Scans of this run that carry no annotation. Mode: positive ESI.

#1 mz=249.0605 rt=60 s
(53.022 4)
(86.097 12)
(105.854 5)
(106.086 5)
(127.995 5)
(138.053 9)
(167.107 6)
(188.071 12)
(192.911 12)
(197.118 6)
(202.175 7)
(226.923 7)
(249.061 100)

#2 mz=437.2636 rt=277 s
(69.070 8)
(85.065 7)
(91.888 14)
(95.086 9)
(99.081 11)
(109.101 7)
(116.142 8)
(147.118 8)
(183.175 10)
(200.215 7)
(260.090 7)
(278.146 7)
(415.789 8)
(437.263 100)

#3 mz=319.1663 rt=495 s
(90.977 6)
(182.895 3)
(184.889 67)
(213.114 2)
(219.138 2)
(252.876 7)
(319.166 100)

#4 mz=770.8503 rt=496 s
(90.977 45)
(91.888 3)
(158.964 52)
(226.951 100)
(227.955 5)
(294.939 3)
(362.926 13)
(430.913 2)

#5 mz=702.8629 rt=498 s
(64.978 3)
(90.977 52)
(91.889 9)
(156.078 3)
(158.964 52)
(226.951 100)
(227.955 5)
(294.940 6)
(308.294 3)
(362.926 14)

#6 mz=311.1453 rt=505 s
(84.960 23)
(123.042 4)
(174.900 23)
(181.083 5)
(192.911 30)
(202.895 12)
(210.921 7)
(220.906 19)
(230.890 21)
(238.916 9)
(246.905 4)
(248.900 100)
(266.911 42)
(311.147 6)

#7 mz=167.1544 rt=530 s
(84.960 100)
(102.970 16)
(109.065 2)
(120.981 5)
(125.986 3)
(128.019 3)
(143.997 4)
(146.030 2)
(167.154 11)
